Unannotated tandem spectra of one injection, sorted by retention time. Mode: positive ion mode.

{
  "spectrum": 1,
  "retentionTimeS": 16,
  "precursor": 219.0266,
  "mass_to_charge": [104.108, 119.084, 126.024, 143.113, 150.011, 151.950, 156.068, 156.106, 159.071, 177.064, 186.114, 203.034, 203.061, 206.002, 219.028],
  "h": [11, 5, 5, 3, 2, 3, 4, 5, 4, 14, 9, 3, 3, 4, 100]
}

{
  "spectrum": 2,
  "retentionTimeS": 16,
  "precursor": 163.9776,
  "mass_to_charge": [85.029, 103.034, 107.050, 109.029, 119.989, 120.008, 124.026, 128.071, 140.077, 142.036, 149.025, 160.037, 163.976],
  "h": [4, 5, 5, 2, 4, 3, 5, 4, 3, 4, 4, 4, 100]
}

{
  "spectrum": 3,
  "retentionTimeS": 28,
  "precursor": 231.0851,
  "mass_to_charge": [86.097, 87.056, 100.076, 110.074, 116.961, 129.100, 132.101, 134.989, 136.007, 140.844, 144.102, 144.961, 161.956, 162.963, 164.026, 165.965, 189.012, 202.018, 208.997, 209.037, 215.134, 221.095, 225.026, 231.083],
  "h": [19, 9, 20, 6, 12, 10, 25, 7, 10, 10, 10, 10, 10, 11, 8, 7, 15, 10, 13, 7, 9, 10, 7, 100]
}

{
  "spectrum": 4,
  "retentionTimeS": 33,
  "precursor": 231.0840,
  "mass_to_charge": [84.076, 86.095, 87.054, 113.036, 115.050, 121.082, 132.106, 142.989, 152.069, 162.965, 167.035, 173.095, 184.095, 185.056, 186.130, 190.962, 207.010, 208.137, 208.971, 209.009, 210.031, 212.035, 212.106, 213.079, 215.102, 223.013, 229.147, 231.084],
  "h": [9, 48, 11, 17, 11, 12, 24, 10, 15, 10, 15, 11, 21, 10, 9, 8, 7, 17, 10, 11, 11, 8, 11, 15, 11, 10, 10, 100]
}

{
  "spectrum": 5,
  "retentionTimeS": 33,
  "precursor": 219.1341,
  "mass_to_charge": [94.066, 96.044, 118.081, 122.841, 128.105, 130.067, 132.101, 143.107, 143.999, 158.061, 159.076, 161.992, 173.095, 173.123, 174.090, 174.969, 190.968, 192.989, 194.032, 196.939, 201.072, 201.106, 201.132, 202.054, 202.847, 203.124, 211.004, 219.135],
  "h": [5, 6, 7, 8, 6, 6, 8, 5, 9, 12, 6, 6, 7, 12, 8, 9, 9, 7, 6, 7, 9, 6, 6, 7, 4, 5, 8, 100]
}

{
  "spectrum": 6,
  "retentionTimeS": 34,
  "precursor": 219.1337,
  "mass_to_charge": [75.059, 86.098, 101.069, 118.088, 126.058, 131.091, 132.044, 133.050, 136.080, 139.087, 140.071, 146.957, 148.060, 152.962, 159.013, 172.986, 173.125, 174.965, 175.088, 178.004, 201.085, 204.034, 219.132],
  "h": [12, 21, 5, 17, 7, 12, 8, 11, 13, 6, 11, 6, 10, 7, 4, 7, 17, 6, 15, 5, 8, 5, 100]
}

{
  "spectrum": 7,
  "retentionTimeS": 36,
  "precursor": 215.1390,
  "mass_to_charge": [84.959, 86.095, 87.955, 98.973, 100.076, 113.963, 116.069, 131.970, 140.002, 150.971, 158.042, 170.136, 171.110, 183.122, 187.116, 191.972, 197.055, 198.077, 213.122, 215.136],
  "h": [9, 6, 6, 8, 9, 7, 24, 7, 9, 8, 7, 7, 6, 9, 8, 20, 6, 7, 8, 100]
}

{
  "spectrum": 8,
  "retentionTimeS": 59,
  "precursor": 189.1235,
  "mass_to_charge": [86.058, 86.095, 87.096, 98.972, 124.077, 129.056, 130.970, 131.001, 132.102, 132.967, 134.987, 141.958, 142.122, 143.027, 143.117, 143.998, 144.121, 146.997, 152.045, 158.093, 159.975, 170.966, 171.043, 171.118, 172.115, 181.952, 189.125],
  "h": [7, 50, 9, 9, 6, 7, 7, 7, 46, 10, 8, 6, 7, 6, 47, 10, 9, 7, 10, 9, 7, 7, 4, 8, 8, 6, 100]
}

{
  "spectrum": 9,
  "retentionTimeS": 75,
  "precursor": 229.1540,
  "mass_to_charge": [85.063, 86.989, 100.944, 112.028, 121.013, 130.086, 133.029, 135.944, 137.105, 140.065, 142.964, 145.956, 154.936, 162.074, 166.120, 166.930, 168.088, 183.019, 185.918, 186.942, 201.132, 211.116, 215.140, 216.082, 218.077, 225.095, 229.155],
  "h": [9, 7, 10, 14, 11, 9, 11, 8, 8, 8, 11, 16, 9, 13, 16, 12, 8, 10, 8, 10, 12, 19, 10, 10, 12, 14, 100]
}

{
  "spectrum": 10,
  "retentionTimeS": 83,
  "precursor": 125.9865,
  "mass_to_charge": [84.958, 102.940, 102.970, 113.025],
  "h": [100, 5, 32, 13]
}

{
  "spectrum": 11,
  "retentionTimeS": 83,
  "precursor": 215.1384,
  "mass_to_charge": [95.087, 116.070, 117.075, 125.063, 126.016, 132.106, 139.037, 142.952, 143.993, 149.945, 149.958, 150.971, 154.124, 158.027, 170.120, 171.992, 173.984, 174.040, 175.118, 176.981, 179.070, 186.994, 197.116, 198.077, 198.979, 200.129, 209.978, 215.142],
  "h": [6, 100, 5, 5, 8, 6, 8, 6, 6, 9, 8, 11, 8, 7, 7, 5, 11, 7, 7, 6, 5, 5, 6, 8, 7, 27, 18, 70]
}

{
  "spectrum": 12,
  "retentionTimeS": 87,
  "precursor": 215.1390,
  "mass_to_charge": [90.051, 116.069, 117.072, 132.949, 147.120, 155.979, 162.004, 169.062, 172.976, 191.969, 192.127, 198.112, 199.115, 199.142, 200.129, 209.118, 210.790, 211.010, 211.154, 215.141],
  "h": [7, 100, 17, 8, 5, 8, 7, 5, 8, 8, 12, 10, 12, 7, 14, 13, 10, 6, 6, 94]
}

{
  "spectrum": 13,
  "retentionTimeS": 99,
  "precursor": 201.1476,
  "mass_to_charge": [86.095, 87.075, 87.096, 101.109, 116.032, 116.068, 123.068, 124.975, 130.065, 132.102, 135.088, 136.090, 150.031, 153.964, 156.205, 158.960, 159.047, 166.080, 172.043, 174.044, 175.119, 176.125, 177.165, 177.953, 180.035, 186.115, 199.178, 201.149],
  "h": [100, 6, 5, 9, 5, 8, 8, 11, 7, 10, 12, 9, 7, 13, 6, 6, 6, 5, 5, 6, 52, 6, 6, 7, 8, 5, 17, 34]
}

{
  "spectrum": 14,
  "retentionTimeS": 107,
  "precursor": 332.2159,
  "mass_to_charge": [86.095, 116.068, 120.069, 130.085, 145.077, 159.094, 173.092, 185.164, 186.124, 187.109, 197.130, 199.179, 201.087, 213.160, 214.115, 214.159, 215.131, 217.119, 221.096, 233.152, 235.138, 243.136, 312.193, 313.198, 314.202, 323.659, 330.201, 332.213],
  "h": [91, 18, 15, 18, 15, 18, 15, 59, 46, 27, 15, 15, 21, 100, 74, 26, 21, 48, 17, 41, 14, 32, 15, 21, 17, 17, 30, 51]
}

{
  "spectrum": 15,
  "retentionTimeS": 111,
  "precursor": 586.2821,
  "mass_to_charge": [102.053, 126.054, 129.060, 129.101, 172.045, 184.107, 195.077, 196.057, 199.108, 202.046, 212.104, 213.089, 246.043, 247.048, 282.107, 283.106, 284.118, 306.102, 325.123, 347.167, 381.132, 398.174, 469.203, 501.727, 509.777, 510.270, 583.270, 586.276],
  "h": [8, 10, 6, 9, 6, 6, 11, 7, 15, 7, 14, 6, 16, 6, 10, 7, 7, 8, 6, 7, 13, 12, 11, 7, 15, 11, 11, 100]
}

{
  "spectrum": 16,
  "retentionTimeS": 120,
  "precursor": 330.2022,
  "mass_to_charge": [84.046, 86.098, 102.053, 110.076, 116.069, 129.102, 136.074, 142.122, 147.110, 171.084, 171.116, 185.125, 186.123, 187.146, 188.148, 199.110, 201.102, 213.160, 215.138, 216.145, 252.165, 286.119, 308.152, 314.205, 325.153, 328.169, 328.224, 328.694],
  "h": [18, 47, 24, 16, 89, 41, 18, 22, 15, 18, 30, 15, 16, 100, 26, 22, 24, 21, 79, 39, 16, 15, 16, 15, 18, 23, 19, 20]
}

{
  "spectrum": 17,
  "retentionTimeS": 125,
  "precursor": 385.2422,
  "mass_to_charge": [86.092, 88.037, 90.053, 110.070, 116.068, 120.078, 127.087, 136.077, 150.053, 155.083, 164.069, 169.098, 170.083, 182.079, 213.088, 215.140, 223.155, 224.159, 229.156, 235.115, 269.148, 286.176, 338.213, 363.172, 367.183, 383.240, 383.702, 385.243],
  "h": [18, 8, 9, 8, 17, 13, 15, 20, 9, 32, 11, 10, 8, 19, 11, 15, 12, 11, 21, 9, 10, 11, 11, 10, 8, 35, 9, 100]
}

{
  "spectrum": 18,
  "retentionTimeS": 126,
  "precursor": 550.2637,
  "mass_to_charge": [86.062, 120.081, 129.099, 136.079, 144.064, 174.051, 187.110, 190.066, 208.106, 217.123, 235.084, 236.081, 294.125, 304.101, 305.106, 322.116, 325.225, 407.201, 417.192, 428.257, 435.200, 436.663, 446.816, 526.990, 530.234, 547.295, 548.283, 550.258],
  "h": [10, 15, 10, 10, 10, 9, 11, 9, 11, 9, 79, 10, 11, 24, 9, 54, 10, 15, 12, 10, 40, 8, 9, 11, 10, 14, 15, 100]
}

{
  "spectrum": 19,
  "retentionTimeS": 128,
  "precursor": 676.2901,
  "mass_to_charge": [127.055, 130.071, 157.093, 159.074, 171.070, 177.087, 185.090, 189.088, 216.105, 231.109, 245.105, 247.114, 255.144, 264.121, 268.133, 286.138, 289.158, 316.130, 343.165, 361.031, 361.172, 362.173, 363.177, 367.231, 389.184, 674.291, 674.345, 676.290],
  "h": [5, 5, 6, 10, 8, 11, 15, 7, 12, 6, 6, 6, 5, 5, 9, 6, 5, 15, 6, 7, 65, 10, 5, 5, 5, 5, 6, 100]
}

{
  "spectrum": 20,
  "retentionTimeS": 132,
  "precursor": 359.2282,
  "mass_to_charge": [86.095, 115.090, 116.068, 118.089, 120.079, 131.119, 132.102, 147.111, 154.066, 175.123, 176.079, 187.106, 197.128, 200.139, 215.138, 217.156, 227.099, 228.133, 229.116, 242.147, 243.132, 245.137, 246.147, 278.075, 280.159, 342.193, 357.174, 359.232],
  "h": [62, 24, 71, 23, 74, 44, 43, 30, 37, 44, 23, 32, 28, 34, 92, 26, 36, 86, 74, 100, 24, 31, 45, 32, 30, 40, 41, 63]
}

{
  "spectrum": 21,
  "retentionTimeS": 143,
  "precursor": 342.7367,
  "mass_to_charge": [86.096, 87.099, 116.072, 129.104, 130.084, 147.113, 156.068, 187.145, 199.112, 199.181, 200.185, 215.140, 226.154, 227.175, 228.182, 244.164, 245.171, 262.083, 341.176, 342.738],
  "h": [100, 8, 20, 8, 6, 24, 5, 7, 4, 60, 6, 5, 9, 46, 8, 41, 6, 4, 5, 55]
}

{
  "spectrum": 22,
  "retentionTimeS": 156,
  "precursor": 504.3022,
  "mass_to_charge": [86.094, 132.102, 141.068, 159.112, 171.113, 181.094, 187.108, 213.124, 231.171, 241.140, 246.132, 247.111, 256.127, 258.110, 258.144, 269.066, 274.140, 316.138, 318.202, 352.159, 355.204, 373.203, 374.217, 485.223, 502.236, 502.280, 502.323, 504.295],
  "h": [12, 13, 12, 100, 14, 10, 50, 18, 18, 11, 9, 11, 40, 9, 9, 9, 31, 14, 27, 10, 31, 47, 12, 12, 11, 23, 17, 83]
}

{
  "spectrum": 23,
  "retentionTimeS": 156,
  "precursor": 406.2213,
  "mass_to_charge": [86.095, 104.053, 110.071, 116.069, 120.080, 129.097, 136.071, 143.115, 162.058, 166.086, 173.085, 181.096, 231.092, 231.114, 233.116, 233.163, 246.125, 246.179, 261.130, 261.157, 289.006, 289.121, 291.134, 311.665, 353.184, 404.182, 404.243, 406.224],
  "h": [29, 19, 13, 77, 100, 12, 12, 23, 13, 12, 14, 15, 19, 18, 12, 58, 18, 25, 31, 13, 12, 89, 15, 13, 12, 22, 18, 32]
}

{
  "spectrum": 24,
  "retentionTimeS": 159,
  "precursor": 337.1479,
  "mass_to_charge": [86.098, 87.102, 113.066, 116.071, 120.080, 129.099, 130.072, 138.066, 155.119, 171.113, 183.148, 211.099, 223.111, 225.094, 226.117, 229.093, 229.163, 234.081, 247.083, 270.094, 279.186, 288.130, 306.147, 307.156, 326.156, 335.169, 335.198, 337.150],
  "h": [13, 12, 10, 24, 23, 12, 10, 10, 14, 19, 12, 10, 12, 17, 17, 12, 14, 12, 19, 12, 16, 13, 43, 43, 14, 23, 16, 100]
}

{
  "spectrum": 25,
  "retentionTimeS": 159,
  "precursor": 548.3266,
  "mass_to_charge": [86.096, 120.076, 136.078, 147.111, 187.074, 195.078, 199.179, 203.100, 213.122, 215.134, 227.178, 261.110, 263.141, 284.159, 301.125, 325.181, 328.218, 414.201, 415.184, 457.261, 510.710, 526.987, 539.312, 545.287, 545.813, 546.273, 546.787, 548.320],
  "h": [58, 12, 13, 16, 12, 11, 42, 11, 17, 14, 14, 13, 13, 23, 14, 12, 13, 11, 12, 14, 12, 16, 20, 36, 15, 19, 15, 100]
}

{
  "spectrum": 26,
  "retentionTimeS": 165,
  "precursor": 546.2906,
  "mass_to_charge": [86.097, 116.067, 120.082, 157.102, 169.095, 185.096, 188.127, 213.127, 215.139, 217.134, 218.075, 233.130, 235.117, 245.127, 281.138, 283.113, 284.161, 287.113, 292.168, 302.120, 302.167, 316.103, 332.158, 399.220, 470.241, 525.234, 528.296, 546.297],
  "h": [10, 8, 11, 7, 7, 8, 5, 6, 34, 11, 7, 7, 7, 8, 8, 7, 6, 6, 5, 6, 7, 6, 13, 7, 6, 7, 6, 100]
}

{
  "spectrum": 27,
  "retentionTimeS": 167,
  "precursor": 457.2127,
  "mass_to_charge": [86.095, 87.053, 101.070, 116.071, 120.082, 125.072, 130.067, 153.066, 155.085, 159.095, 197.126, 201.066, 213.086, 213.122, 217.117, 228.137, 229.064, 233.155, 248.131, 326.118, 340.166, 373.168, 424.182, 433.205, 441.228, 446.695, 447.716, 455.240],
  "h": [12, 14, 17, 38, 37, 15, 21, 62, 13, 17, 13, 17, 12, 23, 14, 21, 100, 14, 14, 45, 16, 14, 17, 13, 18, 15, 14, 44]
}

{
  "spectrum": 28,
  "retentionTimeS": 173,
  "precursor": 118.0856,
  "mass_to_charge": [104.036, 115.051, 118.084],
  "h": [11, 11, 100]
}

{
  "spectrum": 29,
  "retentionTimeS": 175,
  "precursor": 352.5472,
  "mass_to_charge": [85.888, 86.096, 110.070, 116.069, 120.079, 130.086, 147.113, 157.130, 160.089, 166.100, 177.103, 188.073, 195.088, 199.180, 200.183, 205.097, 219.125, 227.171, 233.085, 237.147, 251.147, 262.132, 263.232, 270.100, 288.132, 292.155, 324.146, 342.158],
  "h": [5, 100, 8, 5, 23, 6, 13, 11, 6, 6, 13, 7, 23, 21, 7, 15, 5, 8, 7, 6, 6, 6, 7, 5, 5, 9, 8, 15]
}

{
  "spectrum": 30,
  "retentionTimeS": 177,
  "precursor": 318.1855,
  "mass_to_charge": [84.079, 86.095, 116.067, 120.064, 120.084, 130.065, 131.063, 151.094, 179.089, 195.089, 201.120, 204.133, 217.092, 222.112, 227.119, 233.144, 236.068, 237.135, 259.141, 269.105, 271.083, 274.215, 280.109, 281.080, 284.088, 298.112, 301.171, 306.160],
  "h": [30, 53, 26, 25, 52, 62, 25, 43, 34, 59, 48, 32, 32, 100, 26, 32, 26, 27, 50, 42, 34, 37, 28, 28, 34, 32, 64, 32]
}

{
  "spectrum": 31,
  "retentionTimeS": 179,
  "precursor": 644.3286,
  "mass_to_charge": [86.097, 129.102, 131.050, 155.081, 174.961, 186.166, 187.109, 195.081, 213.122, 217.128, 229.157, 242.113, 285.188, 350.125, 354.190, 360.184, 391.189, 399.195, 472.251, 483.201, 507.212, 555.281, 587.295, 627.308, 636.673, 642.224, 642.371, 644.333],
  "h": [25, 26, 11, 14, 11, 11, 19, 12, 14, 14, 25, 11, 11, 12, 11, 11, 11, 11, 16, 14, 15, 11, 18, 16, 12, 15, 21, 100]
}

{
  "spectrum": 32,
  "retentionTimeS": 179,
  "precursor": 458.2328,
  "mass_to_charge": [84.044, 85.034, 110.073, 116.068, 120.083, 132.100, 136.077, 157.095, 173.133, 200.135, 201.115, 205.102, 215.134, 216.141, 221.092, 229.153, 230.161, 234.096, 242.149, 244.129, 247.113, 248.102, 263.135, 339.127, 344.125, 360.189, 455.720, 456.270],
  "h": [6, 6, 6, 7, 6, 9, 6, 18, 10, 8, 6, 18, 8, 8, 8, 100, 7, 6, 6, 6, 8, 7, 9, 7, 8, 7, 14, 7]
}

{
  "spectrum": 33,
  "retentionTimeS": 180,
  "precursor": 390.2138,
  "mass_to_charge": [84.079, 86.096, 113.071, 118.069, 120.077, 127.121, 131.081, 143.089, 143.113, 147.114, 150.054, 159.075, 172.118, 173.094, 213.125, 217.132, 219.113, 223.155, 276.135, 276.165, 281.165, 295.148, 313.154, 322.064, 332.195, 366.726, 388.182, 388.249],
  "h": [31, 79, 33, 28, 91, 31, 41, 28, 36, 100, 35, 98, 63, 32, 35, 83, 42, 30, 42, 30, 35, 50, 73, 31, 31, 35, 50, 43]
}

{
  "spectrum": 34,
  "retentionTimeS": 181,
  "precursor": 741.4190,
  "mass_to_charge": [136.078, 141.109, 166.086, 182.083, 183.115, 211.107, 228.135, 284.126, 299.131, 318.161, 326.172, 415.219, 416.231, 485.228, 500.893, 555.766, 584.203, 611.342, 612.201, 738.346, 738.383, 738.707, 738.805, 739.033, 739.356, 739.431, 739.488, 741.419],
  "h": [13, 12, 18, 23, 15, 13, 29, 38, 16, 12, 17, 54, 24, 13, 12, 12, 11, 12, 14, 14, 18, 30, 13, 27, 35, 19, 13, 100]
}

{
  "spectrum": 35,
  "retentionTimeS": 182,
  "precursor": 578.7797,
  "mass_to_charge": [86.098, 120.081, 136.075, 173.081, 191.120, 192.103, 204.140, 215.137, 217.119, 218.122, 242.071, 245.132, 268.096, 283.148, 284.147, 286.100, 304.121, 331.165, 368.156, 430.236, 470.721, 485.199, 561.264, 562.301, 569.774, 570.269, 576.295, 576.798],
  "h": [13, 21, 63, 13, 13, 16, 14, 15, 100, 19, 14, 16, 13, 18, 13, 26, 23, 22, 13, 13, 17, 13, 18, 14, 16, 41, 36, 19]
}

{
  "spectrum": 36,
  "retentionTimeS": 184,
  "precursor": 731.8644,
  "mass_to_charge": [120.081, 136.075, 137.079, 181.091, 186.124, 221.123, 229.150, 230.111, 249.160, 265.152, 266.157, 286.157, 359.184, 375.175, 378.175, 405.205, 410.224, 441.215, 462.253, 507.264, 589.260, 644.842, 647.331, 701.817, 712.378, 728.444, 729.401, 731.868],
  "h": [18, 27, 11, 8, 7, 7, 6, 7, 24, 6, 6, 6, 11, 6, 9, 12, 7, 8, 7, 7, 6, 6, 11, 6, 9, 6, 6, 100]
}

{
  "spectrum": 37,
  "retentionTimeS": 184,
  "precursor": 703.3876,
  "mass_to_charge": [86.096, 136.077, 159.093, 202.100, 213.122, 227.105, 229.161, 245.079, 263.166, 276.135, 293.170, 315.184, 384.673, 411.242, 415.113, 420.270, 434.189, 476.218, 484.161, 485.253, 518.327, 626.315, 669.363, 693.686, 701.249, 701.305, 701.371, 703.388],
  "h": [14, 5, 6, 5, 13, 6, 8, 5, 5, 9, 7, 6, 5, 5, 5, 5, 8, 6, 6, 5, 6, 6, 6, 7, 8, 6, 7, 100]
}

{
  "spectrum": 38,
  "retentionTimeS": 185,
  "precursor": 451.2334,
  "mass_to_charge": [116.072, 116.856, 120.080, 137.930, 147.111, 165.102, 172.079, 187.142, 219.152, 222.045, 224.066, 225.095, 231.112, 244.097, 254.171, 276.134, 291.210, 299.133, 301.126, 326.035, 363.154, 408.715, 429.100, 431.269, 432.202, 434.231, 449.255, 451.234],
  "h": [29, 16, 100, 12, 20, 19, 12, 15, 17, 12, 13, 13, 17, 15, 12, 16, 12, 13, 12, 12, 13, 13, 13, 12, 12, 12, 17, 60]
}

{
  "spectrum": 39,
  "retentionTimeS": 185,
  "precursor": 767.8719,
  "mass_to_charge": [117.927, 145.060, 158.094, 180.104, 199.148, 202.044, 204.077, 217.119, 218.120, 243.141, 255.099, 259.162, 300.167, 303.166, 311.135, 326.127, 331.166, 385.142, 407.157, 410.174, 413.159, 649.234, 650.516, 663.695, 747.383, 764.421, 765.424, 767.875],
  "h": [16, 12, 19, 79, 15, 13, 12, 67, 27, 12, 13, 17, 16, 52, 21, 14, 12, 14, 16, 15, 12, 12, 14, 12, 19, 13, 19, 100]
}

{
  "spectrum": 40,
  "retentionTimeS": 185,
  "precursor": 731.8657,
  "mass_to_charge": [120.084, 136.077, 137.080, 169.091, 175.119, 187.142, 197.129, 199.113, 212.088, 215.140, 249.165, 260.156, 318.154, 319.158, 325.146, 359.119, 378.200, 429.219, 431.200, 445.173, 457.178, 457.234, 486.149, 539.272, 540.163, 558.249, 696.393, 731.863],
  "h": [19, 46, 23, 26, 28, 19, 25, 19, 21, 25, 38, 19, 21, 20, 19, 19, 35, 21, 32, 19, 22, 19, 19, 20, 26, 24, 20, 100]
}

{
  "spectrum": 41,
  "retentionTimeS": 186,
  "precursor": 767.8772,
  "mass_to_charge": [126.056, 129.100, 180.103, 181.106, 186.076, 217.116, 223.109, 233.094, 252.065, 261.124, 296.129, 303.169, 303.200, 304.178, 351.169, 374.153, 382.168, 404.204, 410.173, 411.654, 415.081, 458.110, 544.751, 566.293, 567.311, 605.332, 764.890, 767.879],
  "h": [26, 21, 81, 20, 17, 28, 16, 15, 17, 17, 17, 100, 19, 15, 16, 17, 18, 16, 52, 17, 15, 16, 15, 15, 16, 16, 19, 85]
}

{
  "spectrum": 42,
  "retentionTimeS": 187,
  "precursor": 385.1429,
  "mass_to_charge": [116.071, 120.082, 121.086, 124.079, 126.054, 180.103, 181.105, 245.128, 273.123, 301.155, 303.170, 304.174, 383.208],
  "h": [22, 28, 5, 5, 10, 83, 6, 7, 10, 6, 100, 13, 6]
}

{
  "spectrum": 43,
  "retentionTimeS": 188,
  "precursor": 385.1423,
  "mass_to_charge": [98.059, 116.072, 120.081, 124.075, 126.055, 138.097, 180.102, 181.106, 201.114, 273.126, 301.153, 303.140, 303.170, 304.173],
  "h": [8, 23, 31, 16, 13, 6, 100, 10, 4, 10, 5, 7, 83, 12]
}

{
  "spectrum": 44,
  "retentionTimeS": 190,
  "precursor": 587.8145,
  "mass_to_charge": [86.095, 101.068, 116.071, 124.005, 164.091, 169.138, 170.093, 171.079, 183.113, 187.113, 213.130, 221.138, 229.154, 244.129, 272.178, 296.103, 300.173, 301.170, 304.676, 305.134, 325.148, 359.126, 375.150, 545.270, 564.766, 585.305, 586.304, 587.813],
  "h": [28, 22, 24, 18, 17, 18, 17, 22, 18, 17, 28, 25, 25, 17, 19, 19, 38, 23, 20, 100, 28, 26, 19, 23, 17, 28, 30, 76]
}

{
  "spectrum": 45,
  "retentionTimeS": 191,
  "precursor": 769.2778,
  "mass_to_charge": [124.073, 155.086, 155.203, 179.096, 180.101, 181.105, 196.072, 199.857, 213.121, 227.106, 228.143, 242.071, 285.149, 303.170, 304.174, 316.009, 371.126, 385.139, 410.165, 572.768, 589.290, 605.329, 606.335, 650.250, 687.303, 688.309, 750.293, 769.274],
  "h": [6, 5, 5, 6, 80, 15, 5, 6, 6, 8, 6, 5, 9, 100, 21, 6, 5, 27, 9, 6, 9, 32, 10, 6, 12, 11, 7, 12]
}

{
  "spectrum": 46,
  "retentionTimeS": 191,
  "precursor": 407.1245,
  "mass_to_charge": [86.096, 104.054, 116.067, 120.082, 121.089, 141.095, 146.059, 179.111, 202.084, 203.087, 215.143, 273.076, 281.157, 282.042, 309.208, 325.149, 326.156, 361.152, 365.184, 388.176, 394.744, 397.215, 405.210],
  "h": [8, 4, 12, 14, 5, 4, 8, 4, 52, 4, 7, 5, 5, 4, 5, 100, 12, 4, 6, 5, 4, 6, 12]
}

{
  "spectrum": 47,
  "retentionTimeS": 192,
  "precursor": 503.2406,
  "mass_to_charge": [86.096, 120.080, 187.087, 201.119, 203.050, 212.106, 213.118, 213.174, 215.142, 229.156, 233.166, 243.081, 261.092, 275.098, 284.188, 305.158, 307.165, 307.189, 308.194, 368.680, 386.239, 400.214, 442.162, 484.218, 485.225, 500.271, 501.285, 503.241],
  "h": [9, 23, 8, 8, 18, 9, 13, 8, 8, 20, 9, 8, 10, 9, 8, 9, 10, 11, 18, 9, 9, 8, 10, 9, 21, 8, 16, 100]
}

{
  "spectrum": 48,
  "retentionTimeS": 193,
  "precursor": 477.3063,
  "mass_to_charge": [86.096, 120.086, 128.100, 155.083, 167.087, 199.181, 207.119, 213.131, 213.165, 215.138, 227.177, 229.149, 231.125, 249.131, 284.121, 306.168, 307.683, 330.161, 340.259, 360.230, 364.228, 375.092, 457.067, 474.283, 475.177, 475.255, 475.298, 477.310],
  "h": [31, 12, 13, 11, 12, 38, 10, 11, 11, 11, 100, 23, 11, 10, 25, 13, 15, 11, 30, 14, 34, 11, 13, 13, 15, 17, 13, 47]
}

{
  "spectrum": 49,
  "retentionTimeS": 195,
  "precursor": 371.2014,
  "mass_to_charge": [99.081, 120.082, 125.069, 127.088, 130.063, 132.082, 143.062, 157.132, 159.092, 164.077, 168.101, 185.086, 185.129, 187.084, 187.109, 221.127, 235.117, 236.111, 242.116, 256.151, 274.145, 279.137, 284.142, 321.319, 323.150, 339.693, 353.265, 369.176],
  "h": [12, 13, 18, 12, 38, 15, 12, 70, 46, 12, 15, 17, 72, 23, 100, 14, 15, 14, 12, 34, 23, 85, 40, 16, 19, 14, 13, 18]
}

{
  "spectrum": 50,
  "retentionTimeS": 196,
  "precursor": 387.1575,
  "mass_to_charge": [138.093, 180.102, 181.106, 303.169, 305.188, 306.186],
  "h": [6, 100, 14, 12, 13, 5]
}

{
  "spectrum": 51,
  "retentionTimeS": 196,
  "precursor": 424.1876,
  "mass_to_charge": [120.079, 124.078, 129.063, 132.101, 159.084, 173.134, 175.113, 180.063, 180.102, 181.107, 192.086, 197.130, 266.098, 269.193, 281.124, 284.092, 299.106, 303.171, 304.180, 308.123, 327.135, 351.226, 353.237, 387.240, 406.900, 422.172, 422.279, 424.184],
  "h": [19, 6, 5, 8, 7, 7, 5, 7, 73, 7, 6, 5, 5, 6, 9, 6, 6, 44, 6, 6, 17, 6, 6, 5, 6, 13, 7, 100]
}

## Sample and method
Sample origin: Mus musculus
Mass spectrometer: maXis
Preparation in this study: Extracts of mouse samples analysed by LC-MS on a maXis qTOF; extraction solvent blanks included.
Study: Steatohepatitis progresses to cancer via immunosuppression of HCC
